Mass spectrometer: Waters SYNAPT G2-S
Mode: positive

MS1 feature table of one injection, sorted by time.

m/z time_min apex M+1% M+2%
554.405 12.90 1.1e3 - -
98.955 12.93 1.4e4 - -
100.950 12.93 6.1e3 - -
103.949 12.93 2.9e3 - -
124.958 12.93 2.6e3 - -
689.554 12.93 1.5e3 - -
105.947 12.93 1.4e3 - -
733.570 12.93 1.4e3 - -
283.263 12.93 1.2e3 - -
382.231 12.93 1.1e3 - -
732.572 12.93 1.0e3 - -
236.165 12.93 9.3e2 - -
215.886 12.93 8.8e2 - -
305.247 12.93 8.3e2 - -
761.610 12.93 8.2e2 - -
251.045 12.99 5.6e3 - -
99.505 12.99 1.8e3 - -
228.229 12.99 1.6e3 - -
146.975 12.99 1.1e3 - -
445.128 12.99 1.1e3 - -
649.147 12.99 1.0e3 47 -
668.641 13.02 4.4e3 34 -
556.457 13.02 4.0e3 - -
600.485 13.02 3.0e3 - -
419.289 13.02 1.4e3 - -
832.667 13.02 7.8e2 - -
512.428 13.05 7.4e3 - -
664.535 13.05 1.7e3 - -
672.543 13.05 1.5e3 - -
484.267 13.05 9.8e2 40 -
96.954 13.05 9.8e2 - -
326.217 13.05 8.7e2 - -
519.418 13.05 7.5e2 - -
407.343 13.09 1.5e4 26 -
468.399 13.09 1.0e4 - -
424.371 13.09 8.5e3 - -
451.371 13.09 4.9e3 - -
140.989 13.09 1.2e3 - -
453.366 13.09 9.3e2 - -
658.489 13.09 8.0e2 - -
363.315 13.12 5.1e4 18 -
341.269 13.12 3.0e4 16 -
297.241 13.12 1.4e4 17 -
319.286 13.12 1.3e4 - -
357.244 13.12 1.3e4 18 7
385.298 13.12 1.3e4 - -
151.092 13.12 9.2e3 6 -
401.272 13.12 5.7e3 - -
638.629 13.12 4.4e3 45 11
195.119 13.12 4.4e3 - -
429.326 13.12 3.7e3 - -
133.080 13.12 3.6e3 - -
89.053 13.12 3.0e3 - -
99.962 13.12 2.4e3 - -
257.246 13.12 1.6e3 - -
788.641 13.12 9.4e2 - -
126.953 13.12 9.3e2 - -
165.986 13.18 1.5e3 - -
606.486 13.18 1.4e3 63 -
145.949 13.21 1.3e3 - -
745.621 13.21 8.3e2 - -
100.503 13.21 7.9e2 - -
269.099 13.25 2.4e5 17 4
241.066 13.25 8.3e3 14 -
155.124 13.25 2.5e3 - -
184.029 13.25 2.2e3 - -
612.574 13.25 1.4e3 - -
114.096 13.25 1.1e3 - -
665.543 13.25 8.6e2 - -
640.485 13.25 7.9e2 - -
435.207 13.25 7.8e2 - -
167.088 13.25 7.8e2 - -
143.953 13.28 2.1e3 - -
213.033 13.28 2.1e3 - -
225.034 13.28 1.4e3 - -
197.038 13.28 1.2e3 - -
686.567 13.28 1.2e3 - -
102.948 13.28 8.7e2 - -
377.330 13.28 8.3e2 - -
663.479 13.31 2.1e3 51 -
656.556 13.31 1.8e3 - -
664.538 13.31 1.8e3 44 -
519.348 13.31 1.3e3 - -
87.997 13.31 1.1e3 - -
225.109 13.31 8.2e2 - -
703.568 13.31 8.0e2 - -
752.615 13.31 7.4e2 - -
723.568 13.35 7.4e2 - -
612.524 13.40 2.2e3 35 -
884.707 13.40 1.8e3 52 -
371.261 13.40 1.5e3 - -
483.379 13.40 9.6e2 - -
311.257 13.44 9.4e3 19 -
901.459 13.44 2.6e3 55 -
355.286 13.44 2.4e3 - -
327.231 13.44 2.1e3 - -
730.595 13.44 1.7e3 67 -
665.552 13.44 8.4e2 - -
568.495 13.47 2.5e3 - -
664.559 13.47 1.8e3 - -
